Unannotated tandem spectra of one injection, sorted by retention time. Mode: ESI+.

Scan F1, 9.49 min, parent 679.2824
strong (>30%): 505.2435 677.2841 679.2848 203.1135 541.2214 543.2158 506.2466 579.1958 507.2391
medium (5-30%): 577.1982 408.1536 544.2244 578.2005 397.1310 542.2242 580.1938 581.1863 615.3058 422.2349 410.1491 444.1297 614.3119 139.1220 280.1169 446.1310 251.0777 677.4739 140.0518 469.2634 361.0929 325.1178 372.1800 398.1421 327.1161 409.1559 644.3046

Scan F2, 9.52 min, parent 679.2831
strong (>30%): 677.2864 679.2825 505.2425 577.1968 541.2145 203.1141
medium (5-30%): 408.1518 543.2168 579.1925 506.2459 507.2389 542.2218 508.2423 578.1989 581.1859 613.3033 580.1927 397.1357 409.1512 410.1477 615.2986 433.1195 544.2252 643.3032 204.1154 649.2798
weak (<5%): 280.1154 444.1347 614.2980 578.3484 325.1168 327.1162 422.2314 545.2145 469.2664 398.1383

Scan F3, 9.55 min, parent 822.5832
strong (>30%): 413.2645 432.3089 414.2681 433.3145
medium (5-30%): 301.1434 154.0851 98.0603 141.0562 126.0563 292.1021 434.3043 74.9931 413.2108 207.0205 411.2700 433.1811 176.0678 313.2764 822.5758 184.0715 336.1898 433.2612 140.0522 174.0998 189.0161 372.2110 807.4822 358.2727 135.1139 446.2171 819.5333

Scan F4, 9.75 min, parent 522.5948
strong (>30%): 522.5949
medium (5-30%): 270.3160 520.3218

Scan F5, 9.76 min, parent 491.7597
strong (>30%): 139.0459 390.2344 480.3095 235.0866 489.2695 489.3536 373.2483

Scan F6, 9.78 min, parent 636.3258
strong (>30%): 561.2831 636.3270 633.4698 634.4709 562.2862
medium (5-30%): 563.2949 462.2339 487.2493 105.0682 461.2312 634.4126 435.2367 378.2238 578.2258 461.1969 520.2321 488.2642 350.3528 406.2478 446.2073 589.2787 607.2817 111.1181 223.0562 526.1376 98.0123 131.0557 140.0535 460.2231 633.3485 178.0692 564.2941 565.3025 121.0983 141.0590 535.2766

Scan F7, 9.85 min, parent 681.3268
strong (>30%): 681.3269 593.2744
medium (5-30%): 503.2438 594.2747 549.2876 504.2458 649.2929 480.2506 465.2270 678.4871 576.2769 595.2793 635.2772 575.2612 607.2991 230.1256 199.1131 551.2951 140.0527 144.0886 550.2879 505.2426 596.2891 677.5016 533.3558 679.3488 420.2232 526.3287 479.2358 501.2345
weak (<5%): 481.2564 173.1276 577.2767 679.2942 549.1948 187.1165

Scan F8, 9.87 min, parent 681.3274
strong (>30%): 681.3275 593.2753 503.2422 549.2814 594.2737
medium (5-30%): 465.2297 504.2502 479.2488 480.2471 678.4996 550.2858 575.2614 475.2190 595.2938 565.2818 548.2686 635.2889 679.4952 587.2939 466.2284 607.2896 430.2386 305.1404 404.2278 679.4406 152.0573 503.1051 649.3077 172.0941 162.0943 226.1747 377.2324 677.4975 174.0916 506.2254 515.2535

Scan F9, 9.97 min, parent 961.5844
strong (>30%): 961.5857
medium (5-30%): 659.3542 313.2663 661.3588 314.2775 315.2795 615.5101 957.6503 821.4867 91.0679 217.2058 315.2556 446.2304 450.2200 257.1254 286.2322 660.3702 230.1575 408.0641 145.0501 706.3379 705.3734 244.1298 795.5117 959.6212

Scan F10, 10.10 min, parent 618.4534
strong (>30%): 390.2451
medium (5-30%): 391.2482 372.2347 97.0105 358.2215 135.1146 140.0519 392.2453 141.0346 107.0827 121.1012 373.2362
weak (<5%): 99.0269 163.1095 105.0702 195.1124 360.2433 117.0692 390.1709 179.0788 153.0575 129.0708 359.2257 159.1205 201.1216 194.0974 141.0597 374.2354 152.0537

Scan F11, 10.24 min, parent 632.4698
strong (>30%): 376.2296 632.4725 97.0109
medium (5-30%): 377.2314 105.0707 358.2155 163.1111 359.2179 378.2182 159.1136 141.0677 390.2398 145.0993 344.2057 360.2105 264.1502 263.1446 143.0840 372.1991 137.0431 354.1847 151.0547 163.0573 99.0236 404.2278 152.0531 124.0229 614.4575 119.0862 630.4407 111.0824 242.1159 123.1139 171.0951 326.1865 129.0686

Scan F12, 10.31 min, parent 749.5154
strong (>30%): 749.5145
medium (5-30%): 421.2492 400.2731 495.2867 314.2343 747.4957 401.2790 399.2729 238.2285 175.1141 731.4880 238.0918
weak (<5%): 97.0917 115.0589 733.5179 390.2436 745.5395 497.3046 97.0151 402.2787 196.1665 360.3337 107.0498 123.1153 233.1337 730.4921 739.8376 745.6309 171.1137 168.0457 236.0701 135.1096 388.2319 519.3009 311.2556 496.2979

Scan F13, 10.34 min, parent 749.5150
strong (>30%): 749.5150
medium (5-30%): 747.4999 399.2700 390.2413 497.3004
weak (<5%): 311.2573 400.2782 140.0572 331.2766 176.0665 420.2159 495.2904 746.5314 425.2506 121.1015 454.7336 421.2568 168.0457 264.0814 732.5114 135.1168 238.2092 729.4764 233.1721 418.2048 492.2714 95.0859 236.1522 274.0923 351.2035 237.2279 401.2685

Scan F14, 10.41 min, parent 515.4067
strong (>30%): 515.4050 193.1187 237.1090
medium (5-30%): 194.1233 238.1116 166.0673
weak (<5%): 133.0625 239.1105 181.0876 118.0605 180.0831 513.3978 153.0561 204.0829 164.0655 145.1010 124.0216 107.0747 471.4111 179.0864 244.0878 236.0869 211.1327 134.0966

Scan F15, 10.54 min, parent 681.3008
strong (>30%): 140.0527 425.0601
medium (5-30%): 427.0583 183.0560 122.0575 157.0797 426.0727 428.2056 429.0542 412.3323 119.0706 679.5126 426.1918 335.1957 582.4846 125.0271 350.2417 428.0536 428.7115 666.4879 326.2431 188.0607 142.0516 678.4105 147.0803 185.1319 242.1730 422.2473 443.0902 648.4324 279.1301
weak (<5%): 157.0226 427.0183

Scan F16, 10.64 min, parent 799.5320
strong (>30%): 799.5335 497.3077
medium (5-30%): 498.3076 543.2938 239.2343 313.2711 97.0301 314.2775 497.2455 360.2574 267.2045 397.2841 240.2405 235.0904 285.2403 315.2741 796.5338 499.3188 159.1214 637.4745 149.1141 173.1145 311.1532 777.5539
weak (<5%): 521.2992 143.0835 125.1374 127.0402 287.2338 294.1495 140.0535 219.0909 616.5070 203.0506 435.3102 459.3205

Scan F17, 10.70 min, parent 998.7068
strong (>30%): 464.2427 998.7068
medium (5-30%): 492.2780 465.2462 462.2301 463.2207 996.6822 306.1167 358.2618 258.1966 466.2446 557.4478 995.6614 412.2488 396.2526 493.2801 174.0854 363.2813 138.1293 526.1829 270.1458 662.3705 93.0878 415.2653 996.6426 335.2291 547.5738 909.6713 124.0836 185.1307 717.3219 466.1977 447.2394 445.1954 968.6829 994.6892

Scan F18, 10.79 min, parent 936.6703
strong (>30%): 430.2388 936.6730 431.2366
medium (5-30%): 356.2592 933.5834 408.2210 432.2337 529.4260 380.2581 933.6442 109.0662 191.0929 174.0877 259.1540 565.2687 275.1684 536.4881 687.9416 368.2570 626.1615 374.2155 257.1302 258.1947 324.2209 358.2693 406.2363 367.2480 934.6614 105.0696 325.1784 522.2144 146.1055 165.1326 344.2026 376.2338
weak (<5%): 919.4991

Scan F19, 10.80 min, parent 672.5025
strong (>30%): 390.2465 420.2181
medium (5-30%): 372.2393 391.2451 672.5054 373.2344 358.2177 97.0095 208.0779 119.0875 374.2378 161.1332 392.2507 288.1776 303.2316 418.2778 137.0432 149.1322 194.0640 376.2231 419.2844 140.0524 117.0672 175.1118 129.0723 281.0853 282.1127 359.2213 109.0695 111.1129 121.0982 155.0880 278.1515 159.1113 402.2102 670.4964

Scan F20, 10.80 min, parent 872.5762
strong (>30%): 593.2739 872.5793 594.2746 592.2672
medium (5-30%): 203.1268 870.6065 175.1342 115.0762 533.2578 344.2515 595.2861 117.0930 258.1709 233.1737 165.1129 390.2376 434.3552 222.1677 445.0579 320.2097 869.6318 870.5572 204.1345 145.0865 262.1780 595.2432 376.2334 475.2934 374.2273 418.2496 261.1581 359.1980 596.2555

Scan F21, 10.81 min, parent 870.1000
strong (>30%): 593.2752 594.2788
medium (5-30%): 592.2669 117.0896 870.0939 203.1275 221.1349 319.2107 261.1667 175.1539 595.2587 802.5459 261.1424 278.1847 262.1732 534.2629 867.6135 344.2577 203.0684 148.1174 159.1216 299.7278 507.3244 596.4638 750.5156 424.3447 159.1410 162.1326 175.1308 371.7682 848.1096 290.1655 374.2485 233.1751 475.2901 115.0770

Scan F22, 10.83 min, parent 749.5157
strong (>30%): 749.5172 495.2904
medium (5-30%): 251.0887 496.2959 747.4985 311.2613 312.2597 709.3838 548.4677 237.2233 225.1146 390.2502 294.1513 243.0820 481.3296
weak (<5%): 205.0835 391.2514 281.1859 368.1735 360.2265 135.0826 372.2097 411.2137 745.5969 127.0380 189.1242 481.4320 636.3668 734.4695 166.0572 217.1102 688.4796 313.2633 401.2920 135.1123 314.2821

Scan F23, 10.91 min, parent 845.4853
strong (>30%): 845.4827 591.2586 559.2294 531.2405
medium (5-30%): 592.2660 532.2335 560.2363 255.2272 842.5807 609.2702 459.2255 619.3632 843.5802 367.3349 515.2424 485.2410 842.0886 486.2018 513.2231 592.8408 594.2681 533.2502 591.1876 277.1626 514.2148 627.0890 817.6844
weak (<5%): 308.1956 262.0990 541.2174 729.4966 125.0938 291.1594 298.1129 372.2284 346.1640

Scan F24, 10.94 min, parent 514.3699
strong (>30%): 514.3702
medium (5-30%): 496.3591 246.0923 218.0969 152.0496 497.3649 478.3458 166.0696 234.0959 153.0591 178.0672 216.0836 97.0108 260.1229 179.0775
weak (<5%): 138.0344 175.0434 247.0932 194.0636 206.1023 164.0512 217.0838 214.0709 109.1077 228.0809 147.0226 512.5157 170.0676 494.4856 230.0668 240.1040 129.0683 176.0509 189.0666 190.0709 228.1136

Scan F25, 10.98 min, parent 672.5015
strong (>30%): 390.2459
medium (5-30%): 391.2490 358.2161 372.2334 420.2163 133.1024 143.0871 145.0994 376.2290 140.0528 107.0878 208.0764 374.2460 121.1021 137.0421 166.0691 194.0495 232.0766 392.2434 407.1529 147.1174 168.0489 204.0797 149.0980 163.0517 339.2481 359.2300 111.0236 236.0725 669.5120 149.0421 654.5141 141.0585 370.2642 400.2579 195.1209

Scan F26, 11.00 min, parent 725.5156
strong (>30%): 725.5151
medium (5-30%): 497.3077 469.2761 417.2215 360.2379 429.2198 313.2720 385.1954 399.2059 709.4926 427.0642 524.4718 498.3041 285.2429 168.0428 109.0307 418.2207 525.4669 367.1808 385.2306 173.0883 226.1628
weak (<5%): 666.5263 219.0605 236.0742 385.1251 123.1160 442.3516 93.0646 113.0619 298.1406 428.4316 719.4616 411.2037 211.1685 274.0834

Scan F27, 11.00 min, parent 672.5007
strong (>30%): 390.2450
medium (5-30%): 391.2469 372.2366 420.2198 672.4969 140.0528 358.2186 166.0695 392.2464 654.5055 656.5093 97.0082 145.1015 373.2299 236.0839 135.0980 288.1740 376.2266
weak (<5%): 141.0348 168.0451 109.1015 177.0867 194.0593 208.0752 403.2043 157.0981 359.2219 394.2062 655.5375 111.0802 139.0529 192.0834 420.2599 121.1026 393.2037 177.1254

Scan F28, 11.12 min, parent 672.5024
strong (>30%): 390.2462
medium (5-30%): 670.4966 391.2469 672.5109 446.2555 392.2460 372.2353 558.3719 222.0934 239.0903 373.2316 669.4636 157.1018 340.2135 175.1143 288.1707 358.2193 141.0349 129.0706 177.0725 113.0414 140.0539 655.5350 359.2168 439.3745 182.0653 95.0462 110.1043 336.1740 405.1543 213.0844 121.0996 177.0963 216.0862 274.1552 627.4590

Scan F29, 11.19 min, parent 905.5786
strong (>30%): 627.2786 905.5773 626.2690
medium (5-30%): 567.2545 628.2798 568.2700 344.2539 609.2740 628.2088 279.1319 233.1765 368.2054 622.2706 902.6347 140.0551 902.5765 281.1819 408.2091 623.4733 599.2764 903.5738 188.0556 508.4615
weak (<5%): 493.2122 903.1299 591.2708 567.1631 607.2554 902.6798

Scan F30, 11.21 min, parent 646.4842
strong (>30%): 390.2445 372.2363
medium (5-30%): 391.2462 358.2190 178.0665 388.2318 370.2205 626.4574 392.2458 157.1013 338.1972 105.0718 163.1136 389.2324 121.0988 179.0777 193.1162 286.1673 339.1947 122.0975 152.0503 371.2211 143.0881 166.0718 192.0850 373.2336 627.4556 246.1450 95.0519 220.0697 191.0844 244.1339 357.2050 145.0983 270.1343 341.2093

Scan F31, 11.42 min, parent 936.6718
strong (>30%): 430.2379
medium (5-30%): 431.2399 936.6724 380.2558 529.4257 374.2722 399.2466 933.5530 174.0844 934.6594 404.2212 142.0680 303.2270 384.2095 278.0719 368.2440 344.2441 199.1514 165.1309 173.1173 680.4384 682.4399 934.8115 211.1529 292.1772 381.2586 96.0839 258.1453 487.3221 592.2740 275.1955 428.2150 426.2026 430.1563 933.6345 325.1750

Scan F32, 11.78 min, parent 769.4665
strong (>30%): 515.2448 769.4703 516.2458 533.2543
medium (5-30%): 487.2459 534.2490 487.2098 517.2480 533.1869 535.2642 515.1935 514.2350 140.0526 111.0912 284.6988 518.2543 639.4108 488.2356
weak (<5%): 280.0955 473.1632

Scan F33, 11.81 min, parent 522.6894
strong (>30%): 522.6896
weak (<5%): 520.6426

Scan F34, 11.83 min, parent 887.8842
strong (>30%): 591.4711 609.4870 887.8829 592.4724 531.4271 608.4792
medium (5-30%): 610.4896 559.4317 549.4424 548.4382 532.4346 869.8674 560.4372 593.4775 550.4436 590.4611 522.4398 504.4367 551.4538 611.4872 515.4274 536.4322
weak (<5%): 503.4271 576.4478 477.4063 486.3845 519.4113 154.1030 775.7944 485.3922 577.4511 535.4268 578.4614 376.3637 514.4296 237.2374

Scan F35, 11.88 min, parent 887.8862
strong (>30%): 591.4710 887.8848 609.4868 592.4758
medium (5-30%): 531.4277 549.4442 559.4321 608.4794 610.4888 532.4303 550.4488 593.4768 560.4347 548.4382 503.4221
weak (<5%): 611.4965 536.4291 869.8741

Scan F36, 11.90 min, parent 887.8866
strong (>30%): 591.4707 887.8863 609.4882 592.4760 531.4279
medium (5-30%): 559.4338 549.4451 608.4807 610.4900 532.4322 548.4398 560.4358 550.4497 593.4771 869.8707 536.4295 870.8766 590.4662
weak (<5%): 515.4280 503.4238 521.4339 611.4983 551.4500 504.4253 607.4675 533.4366 486.3835

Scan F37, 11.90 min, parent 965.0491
strong (>30%): 430.3914 965.0482 431.3980
medium (5-30%): 303.3380 380.3956 607.6499 432.3881 963.0423 557.6528 962.9810 304.2833 416.3693 353.3384 367.3786 382.3754 327.8702 174.1501 381.3980 111.0697 145.1480 559.7170 100.1104 433.3886 304.3416 358.4085 217.2736 374.3969 559.6683
weak (<5%): 305.3532 373.3267 712.7212

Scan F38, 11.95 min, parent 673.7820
strong (>30%): 673.7814
medium (5-30%): 390.4050 97.0515 372.3938 445.4763 358.3730 409.4228 391.4111 203.2101
weak (<5%): 157.1689 671.8024 293.3184 376.3835 141.1130 446.4833 166.1947 340.3482 445.4346 113.0838 166.1367 392.4056 631.6564 140.1101 359.3685 377.3911 224.1995 356.3605 141.0929

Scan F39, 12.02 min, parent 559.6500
strong (>30%): 559.6490
medium (5-30%): 557.5737 269.2160 515.4354

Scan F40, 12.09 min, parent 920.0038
strong (>30%): 591.5466 920.0032 592.5482 531.4940 659.6056 551.5275 677.6237
medium (5-30%): 552.5389 593.5568 918.0344 559.4994 476.4792 503.4872 504.4879 579.5376 412.4251 515.4904 637.6069 830.9782 477.4923 560.5053 561.5244 532.4965 493.4926 577.5524 869.9260 520.4893 607.5353 649.2471 137.8238 437.5010 547.4927 549.4708 660.6052 666.7716 831.9823

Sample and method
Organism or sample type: Alcyonacea (coral)
MS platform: maXis 4G
Preparation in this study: Extracts analysed on a maXis 4G Q-TOF mass spectrometer.
Study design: Extracts of coral samples and some cyanobacterial collections were profiled by LC-MS/MS for a GNPS molecular networking survey.
Method: maXis 4G, LC-MS/MS
Material: coral extract
Dataset: SIO coral
Tags: coral
Repository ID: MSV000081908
